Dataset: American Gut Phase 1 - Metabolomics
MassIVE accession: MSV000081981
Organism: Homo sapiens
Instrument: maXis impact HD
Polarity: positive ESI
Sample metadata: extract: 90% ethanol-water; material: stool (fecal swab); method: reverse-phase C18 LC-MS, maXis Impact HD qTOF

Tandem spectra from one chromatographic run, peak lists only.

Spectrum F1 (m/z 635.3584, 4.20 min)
89.0582: 14
124.0799: 7
133.0866: 16
147.1214: 4
155.1012: 9
157.0849: 6
174.1318: 4
177.1048: 5
180.1366: 4
186.1155: 4
199.1307: 16
201.1056: 4
207.0500: 5
221.1367: 13
247.1183: 4
255.1100: 4
260.0988: 4
279.1164: 7
310.1848: 4
317.0744: 4
323.0612: 4
325.1935: 4
333.2113: 4
353.8812: 4
375.1882: 4
394.1839: 4
439.2140: 4
441.2787: 5
470.6510: 4
482.1382: 4
577.3059: 5
598.2845: 5
628.8812: 4
632.2101: 4
632.4078: 4
635.3649: 100

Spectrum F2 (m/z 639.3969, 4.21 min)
87.0467: 8
89.0618: 21
99.0798: 8
134.0947: 8
146.0923: 7
159.1629: 7
177.1141: 17
183.1493: 8
199.1327: 100
209.1277: 7
216.1331: 7
220.0931: 8
221.1352: 22
245.1712: 9
257.8174: 9
264.1556: 8
273.1205: 7
276.1547: 8
284.1370: 10
336.1257: 7
363.1091: 8
365.1073: 8
378.1341: 7
394.2311: 8
439.8076: 11
463.2592: 13
467.2390: 7
497.1883: 7
544.6914: 7
606.3318: 9
610.7120: 8
635.3529: 10
636.3660: 21
637.3044: 11
637.3610: 22
639.3937: 8

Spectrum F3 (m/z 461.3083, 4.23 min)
84.0549: 3
111.0758: 3
115.0715: 4
139.1146: 4
142.9400: 3
145.0139: 3
167.0257: 3
187.0547: 3
188.1060: 3
189.0401: 3
210.0836: 3
226.1648: 4
239.1623: 5
252.0924: 3
257.1426: 3
273.2097: 3
282.1696: 4
283.0333: 4
309.1733: 3
331.7266: 3
335.1133: 3
349.1230: 3
371.1334: 4
385.1376: 3
394.3014: 3
403.1336: 4
424.1285: 3
440.3269: 3
443.1136: 3
444.6796: 4
445.2773: 4
457.9626: 3
459.1785: 11
459.2280: 4
459.2781: 4
461.3093: 100

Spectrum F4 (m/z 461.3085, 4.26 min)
114.0848: 3
121.1017: 3
127.0512: 2
128.0631: 3
162.0285: 2
167.0091: 2
180.0636: 2
184.0492: 2
194.1334: 2
211.0275: 2
225.0967: 2
226.1203: 2
231.0694: 2
240.9878: 2
255.9739: 2
257.0150: 2
283.0520: 3
283.9618: 2
289.1696: 2
300.2617: 4
332.2013: 2
333.1370: 2
333.2088: 2
341.1786: 2
354.2294: 2
361.1427: 2
368.1366: 3
381.1464: 2
416.1679: 2
440.1840: 2
452.2784: 3
459.1613: 3
459.2169: 6
459.2586: 13
459.2873: 9
461.3097: 100

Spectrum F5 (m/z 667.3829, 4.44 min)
89.0572: 11
135.1035: 4
143.1016: 5
163.0268: 4
163.0922: 4
185.0235: 4
185.1364: 4
188.1047: 5
199.1342: 4
208.1202: 4
263.1724: 6
266.1634: 4
284.0916: 4
308.2151: 4
326.1643: 4
333.0752: 4
345.2369: 4
365.1876: 4
383.1860: 5
387.1578: 6
432.0614: 5
445.2488: 4
494.1957: 6
535.0461: 4
558.6977: 4
560.1884: 4
568.0829: 4
583.1700: 5
587.2513: 4
605.2010: 4
621.0131: 5
622.0421: 4
657.3539: 4
660.9869: 5
665.3401: 4
667.3889: 100

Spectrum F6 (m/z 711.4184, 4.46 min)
131.0847: 7
143.1070: 8
149.0660: 6
152.1441: 6
164.1337: 6
169.0882: 7
173.1360: 9
180.1319: 10
232.0979: 8
237.1318: 7
271.1666: 7
295.6879: 8
327.2090: 7
339.1003: 7
360.1767: 6
365.1797: 12
367.1539: 6
370.0133: 9
439.7828: 7
454.1407: 6
485.1744: 8
485.9526: 7
498.2339: 8
573.2186: 6
613.2748: 8
622.2970: 9
627.4211: 10
649.3133: 8
666.7213: 8
684.3720: 6
694.4148: 6
707.3577: 7
708.4588: 7
709.1357: 8
709.4255: 7
711.4119: 100

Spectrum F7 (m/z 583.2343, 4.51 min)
88.9689: 7
126.0921: 8
128.0619: 8
133.0729: 11
136.0949: 8
145.9925: 7
149.1303: 7
155.0805: 9
160.1212: 7
183.1152: 15
210.1083: 7
230.0628: 8
239.1041: 7
255.1434: 7
277.0904: 8
279.9778: 7
281.2625: 9
300.9836: 7
309.1253: 7
343.1653: 12
353.2866: 7
380.1078: 8
402.1130: 8
403.1562: 7
424.2175: 8
431.0347: 13
463.1895: 10
484.7733: 8
523.2195: 8
525.2302: 17
538.2069: 8
541.0973: 8
553.7756: 11
559.0142: 7
580.7842: 12
583.2415: 100

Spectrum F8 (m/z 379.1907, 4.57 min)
93.0677: 34
94.0736: 38
99.1141: 20
109.0981: 19
117.0673: 21
119.0819: 25
135.0772: 20
145.1024: 28
159.1196: 30
162.1360: 19
171.0083: 54
175.0759: 26
175.1080: 35
177.1250: 51
185.0231: 70
186.0228: 18
195.0441: 35
217.1219: 19
238.0870: 28
246.2002: 19
255.1051: 17
273.1149: 23
283.1415: 30
290.2098: 23
291.0704: 29
301.1572: 17
318.0935: 34
318.3296: 21
319.1529: 100
321.1609: 36
339.1845: 19
343.1785: 20
361.1836: 70
361.2808: 97
362.1807: 19
377.1641: 30

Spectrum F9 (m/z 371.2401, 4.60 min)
85.0647: 10
97.0669: 13
107.0869: 9
121.0713: 14
133.0833: 5
133.1033: 13
147.0781: 10
159.1087: 7
164.1106: 8
166.1306: 7
175.1075: 12
177.1287: 35
183.9991: 11
185.0237: 12
193.1649: 10
199.1435: 7
213.0556: 11
223.8115: 7
237.1072: 14
237.1478: 23
249.1837: 8
277.0621: 6
288.6912: 6
292.0281: 6
295.1913: 10
299.0837: 8
309.1595: 7
313.1554: 11
321.8388: 7
325.0807: 8
327.0672: 9
329.1690: 7
330.3932: 11
369.1913: 15
369.2200: 22
371.2450: 100

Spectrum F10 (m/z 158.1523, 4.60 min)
106.9917: 5
128.9348: 6
158.1525: 100

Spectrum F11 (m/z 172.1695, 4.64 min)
84.9585: 5
115.0475: 4
129.9831: 5
130.0022: 4
130.9697: 7
131.0488: 4
131.9290: 9
172.1670: 100

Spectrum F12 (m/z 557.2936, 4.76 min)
87.0481: 7
93.0694: 6
103.0750: 7
117.0925: 15
131.0677: 5
133.0947: 7
134.0898: 5
171.1363: 10
175.1350: 13
203.1793: 12
245.1548: 8
249.0565: 5
249.1555: 5
250.1853: 6
255.1565: 5
261.1327: 6
264.0962: 5
271.8737: 7
277.1840: 7
319.2259: 6
349.2591: 5
381.2698: 8
422.1803: 9
425.1988: 7
437.2422: 7
442.3153: 7
465.2782: 6
495.2256: 7
509.3013: 8
533.9651: 7
542.3978: 6
554.2722: 9
554.3141: 6
554.6899: 5
555.2707: 10
557.2921: 100

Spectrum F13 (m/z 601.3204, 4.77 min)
80.9452: 4
92.9209: 5
107.9722: 4
113.0599: 4
117.0563: 10
127.0566: 4
133.0867: 9
146.0792: 5
169.1232: 5
184.1187: 4
186.0384: 5
197.1516: 4
208.1249: 5
219.1460: 4
222.1087: 4
261.1853: 4
267.1744: 6
289.1616: 6
298.9250: 4
343.1997: 5
365.1143: 4
367.1340: 4
369.2422: 5
389.2197: 5
479.2256: 10
479.8097: 4
487.2094: 4
491.4292: 5
493.0232: 4
515.2194: 5
586.3231: 4
598.2794: 7
598.3275: 5
599.2714: 26
599.3591: 12
601.3151: 100

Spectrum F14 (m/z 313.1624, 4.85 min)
91.0522: 7
113.0939: 5
131.9741: 4
141.0944: 10
143.0312: 6
151.1109: 4
153.0920: 7
158.0683: 4
172.1374: 8
191.1069: 9
209.0984: 5
209.1225: 12
214.8685: 4
217.1436: 5
237.1133: 17
254.2106: 6
255.0862: 5
255.1155: 11
264.1053: 4
267.1210: 7
267.2256: 8
270.2009: 5
277.2191: 4
295.2260: 15
295.2670: 5
296.1607: 7
296.2336: 4
297.1906: 6
307.1083: 5
311.1805: 10
311.2213: 7
313.1616: 100

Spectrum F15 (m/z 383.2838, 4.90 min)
147.1142: 3
171.1376: 100
172.1396: 11
365.2500: 14

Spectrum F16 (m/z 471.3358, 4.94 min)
89.0585: 3
133.0853: 4
171.1373: 100
172.1407: 11
453.3067: 17
454.3094: 5
471.3349: 4

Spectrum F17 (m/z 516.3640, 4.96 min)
89.0584: 5
133.0847: 5
171.1374: 100
172.1409: 12
177.1108: 2
497.3329: 17
498.3332: 4
514.3589: 22

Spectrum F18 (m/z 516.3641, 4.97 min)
89.0589: 4
133.0848: 4
171.1371: 100
172.1409: 11
177.1097: 2
497.3317: 20
498.3380: 5
514.3589: 22

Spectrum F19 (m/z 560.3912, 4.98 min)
89.0587: 5
133.0848: 7
171.1374: 100
172.1408: 11
177.1106: 3
303.2167: 2
541.3580: 27
542.3619: 8
558.3844: 53
560.3890: 4

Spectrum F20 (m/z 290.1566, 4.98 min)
95.0835: 7
103.0986: 3
109.0994: 3
124.9902: 3
132.0440: 4
133.0977: 4
145.0176: 3
152.0638: 6
161.0085: 4
161.0605: 5
163.0397: 3
171.0266: 2
171.1361: 24
174.0664: 2
189.0428: 3
196.0839: 6
197.0896: 4
207.0545: 7
213.1425: 2
218.0986: 3
227.1059: 6
228.1987: 3
233.0650: 14
242.2489: 3
243.2489: 3
249.1064: 3
251.0709: 4
259.0907: 4
270.2789: 3
272.9236: 3
274.2150: 2
274.8447: 3
275.2845: 4
277.0922: 14
288.1894: 3
290.1558: 100

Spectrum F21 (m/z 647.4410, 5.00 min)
89.0584: 6
133.0848: 8
171.1372: 100
172.1409: 9
177.1118: 3
629.4092: 13
630.4144: 4
647.4409: 21

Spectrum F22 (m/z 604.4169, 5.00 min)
89.0589: 6
133.0851: 6
171.1375: 100
172.1405: 12
177.1123: 3
303.2169: 2
463.2524: 2
585.3843: 19
586.3885: 5
602.4114: 61
604.4170: 4

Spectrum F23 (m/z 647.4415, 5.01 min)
89.0589: 6
133.0850: 7
171.1374: 100
172.1405: 10
177.1104: 2
629.4113: 17
630.4147: 5
647.4414: 29

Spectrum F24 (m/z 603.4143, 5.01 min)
89.0588: 5
133.0866: 8
171.1374: 100
172.1404: 10
177.1121: 3
585.3861: 14
586.3830: 5
603.4155: 17

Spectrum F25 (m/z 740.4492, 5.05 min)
171.1387: 4
595.3317: 4
736.5046: 2
740.4485: 100

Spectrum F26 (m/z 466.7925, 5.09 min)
89.0601: 11
119.0823: 3
133.0836: 10
147.1152: 4
163.1496: 4
171.1372: 100
172.1396: 15
177.1113: 11
183.1142: 4
196.1250: 4
199.0416: 5
254.1423: 4
287.1549: 5
318.7667: 3
337.1126: 6
347.1830: 4
355.1288: 5
369.2354: 5
373.1350: 3
389.2672: 3
391.1418: 6
392.7449: 4
407.2096: 9
408.2074: 6
410.1653: 4
411.2984: 4
414.1659: 12
422.0936: 4
425.0029: 3
430.3008: 4
445.5217: 5
447.1645: 6
448.1723: 4
455.5195: 5
458.2845: 4
458.7905: 4

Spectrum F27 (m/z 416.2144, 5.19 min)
119.0843: 100
120.0882: 11
129.0547: 3
133.0644: 3
135.0786: 7
147.0630: 2
281.1337: 3
281.1733: 2
416.2163: 4

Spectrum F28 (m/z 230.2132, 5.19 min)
81.0681: 14
83.0813: 20
85.0978: 19
95.0473: 25
95.0864: 25
170.1621: 17
184.2061: 60
193.1518: 14
202.2144: 91
203.2234: 100
212.1616: 16
212.1989: 23
213.1917: 17

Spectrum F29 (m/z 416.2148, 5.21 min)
85.0265: 3
87.0454: 2
105.0712: 3
107.0832: 3
112.0464: 3
115.0532: 2
117.0704: 2
119.0843: 100
120.0899: 14
127.0420: 3
129.0516: 5
133.1075: 3
135.0813: 8
136.0862: 8
139.1119: 2
151.0753: 2
161.1293: 2
175.1546: 4
191.1365: 2
217.1609: 2
222.9744: 3
223.0527: 2
239.1619: 2
259.9969: 2
281.1320: 3
281.1703: 4
295.1132: 3
341.2000: 4
351.1454: 2
355.1436: 2
373.1421: 3
393.9796: 2
397.2722: 2
397.3038: 2
398.1253: 3
412.1939: 2

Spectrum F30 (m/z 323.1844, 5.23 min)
121.0983: 8
123.1157: 14
135.0824: 8
179.1400: 4
180.0787: 7
205.1538: 3
209.1494: 4
223.1285: 5
241.0983: 5
244.1702: 4
263.1585: 3
264.1735: 5
265.1440: 7
265.1728: 6
268.0830: 3
277.1248: 4
279.1251: 4
300.1229: 5
304.2677: 3
321.2290: 5
323.1855: 100

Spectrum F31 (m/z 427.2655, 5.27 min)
83.0824: 3
137.1345: 2
143.1012: 3
145.1060: 2
159.1161: 4
173.0198: 5
198.0505: 3
216.0596: 5
240.1234: 4
254.2462: 16
255.2507: 5
285.2063: 6
285.2417: 100
286.2460: 29
288.2370: 3
289.2338: 2
353.2359: 2
365.2051: 8
366.2054: 3
395.6600: 3
408.2477: 23
409.2724: 3
424.2294: 3
425.2174: 3
425.2523: 3
427.2667: 9

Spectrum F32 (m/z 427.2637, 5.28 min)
83.0830: 2
121.0988: 3
142.0185: 2
147.1232: 4
155.0136: 2
157.1062: 3
159.1062: 3
161.0967: 2
163.1147: 7
170.1048: 2
183.1142: 5
185.0802: 3
196.1293: 3
198.0520: 2
199.1333: 3
201.1612: 4
216.0612: 10
243.1557: 4
243.1783: 8
247.1636: 5
254.2487: 3
255.2507: 5
285.1899: 3
285.2412: 100
286.2461: 22
287.2517: 4
315.8394: 3
365.2064: 10
367.7658: 3
391.6501: 3
403.1166: 2
408.2509: 16
409.2527: 8
423.1925: 3
425.2108: 4
425.2448: 7

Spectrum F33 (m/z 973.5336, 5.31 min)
157.0998: 4
171.1161: 5
173.1310: 9
175.1498: 8
183.0658: 12
183.1134: 5
185.1347: 6
187.1127: 7
189.1603: 5
203.1452: 4
215.1765: 10
216.1841: 5
217.1598: 7
225.1124: 5
225.1685: 6
226.1708: 4
229.1218: 5
235.0949: 5
243.1761: 39
251.0779: 5
297.1439: 5
335.1643: 10
339.2343: 5
349.2183: 10
367.2295: 7
368.2268: 4
377.2123: 14
378.2083: 8
395.2252: 20
396.2142: 4
409.2379: 12
427.2448: 86
428.2489: 19
487.2682: 100
488.2678: 28
554.3348: 4

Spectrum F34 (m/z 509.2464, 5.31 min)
99.0415: 7
127.0776: 7
133.0876: 6
142.0539: 5
151.1431: 6
153.0900: 5
159.0794: 7
204.1060: 5
215.1252: 5
223.0696: 5
241.1165: 5
247.1699: 5
248.1633: 8
249.1846: 6
263.1653: 5
265.1780: 5
269.1456: 8
281.9913: 7
308.2034: 5
326.2014: 5
329.1680: 7
331.1702: 5
351.2153: 7
369.3103: 5
389.1927: 16
427.2263: 7
447.2594: 5
449.2236: 20
450.2191: 6
457.8991: 7
471.7152: 7
476.7338: 6
477.2383: 13
490.1852: 6
506.3639: 6
509.2450: 100

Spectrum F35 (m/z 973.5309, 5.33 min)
121.1043: 8
134.0513: 6
135.0991: 7
151.0426: 10
161.1346: 6
173.1369: 6
187.1477: 6
205.0929: 7
215.1806: 12
225.1696: 20
226.1626: 6
227.1364: 7
235.1200: 7
243.1756: 37
269.1942: 6
335.1731: 23
364.2423: 7
376.1625: 7
395.2237: 10
409.2305: 8
427.2463: 79
428.2397: 9
428.2764: 11
429.2534: 7
487.2717: 100
488.2665: 23
489.2678: 15
496.2545: 7
647.3392: 8
841.2977: 7
869.1960: 6
878.5141: 7
890.3956: 7
937.1457: 7
969.3424: 7
973.5453: 8

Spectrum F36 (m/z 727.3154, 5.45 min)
129.0699: 6
133.0837: 10
133.1024: 5
141.0751: 4
143.0866: 4
145.0974: 5
157.1027: 4
175.1131: 3
197.1303: 4
225.1617: 13
226.1650: 13
285.1865: 12
336.1819: 4
371.1638: 5
413.1411: 5
425.2324: 4
427.2061: 4
485.2495: 5
605.2919: 4
607.2856: 7
615.6727: 5
665.2333: 3
665.3155: 17
665.4059: 4
666.3166: 9
667.2097: 4
667.2875: 18
668.2988: 6
669.4856: 4
689.4192: 4
694.4826: 4
723.4111: 4
723.4597: 4
723.9199: 5
725.3331: 73
727.3229: 100

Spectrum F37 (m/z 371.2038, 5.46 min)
91.0522: 3
116.0630: 2
128.1195: 2
137.0918: 1
145.0989: 1
151.1466: 1
153.0915: 1
157.1027: 1
163.0437: 1
175.1093: 2
179.1475: 1
197.1584: 2
199.8251: 1
222.0783: 1
230.1031: 1
231.0911: 1
241.1063: 2
245.1543: 1
250.1879: 1
252.1065: 2
268.2669: 1
306.2775: 2
309.0218: 1
328.1600: 1
328.1967: 3
329.1841: 1
329.2289: 1
345.1994: 1
346.2099: 1
347.2157: 3
348.9561: 1
355.2704: 2
356.9556: 1
369.2307: 2
369.2964: 2
371.2041: 100

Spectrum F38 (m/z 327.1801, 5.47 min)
85.1001: 8
91.0536: 5
93.0684: 5
108.0908: 5
119.0794: 4
121.0979: 5
123.1177: 4
129.0632: 4
133.0914: 5
141.1078: 5
145.1013: 3
149.0578: 5
159.0047: 5
160.0130: 3
167.1317: 5
169.1260: 6
171.0110: 3
171.1446: 6
174.0648: 5
185.0235: 3
187.0327: 4
189.1603: 4
194.0691: 4
199.0415: 4
213.0591: 3
237.0804: 3
267.1942: 5
271.0648: 5
293.2063: 5
302.1463: 4
307.1728: 5
307.2613: 4
325.1622: 10
325.2108: 4
327.1806: 100

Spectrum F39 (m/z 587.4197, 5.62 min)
89.0588: 5
133.0857: 5
199.1686: 100
200.1728: 12
569.3896: 19
570.3932: 6
587.4194: 15

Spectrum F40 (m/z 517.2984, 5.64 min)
91.0505: 1
122.1019: 1
123.1179: 1
139.0967: 1
144.0781: 1
145.1022: 1
184.0766: 3
199.1704: 4
200.1780: 2
216.1857: 1
218.1643: 1
243.1211: 1
257.1604: 1
259.2008: 1
265.0773: 1
277.2141: 1
310.9852: 1
319.1384: 3
339.1959: 1
363.1688: 3
369.8389: 1
395.2384: 1
398.1085: 1
411.1270: 1
431.1449: 1
454.1756: 1
459.2906: 2
460.2766: 1
461.2567: 1
463.4522: 1
469.1722: 1
471.1513: 1
472.1882: 1
473.1706: 3
479.1761: 1
517.2969: 100
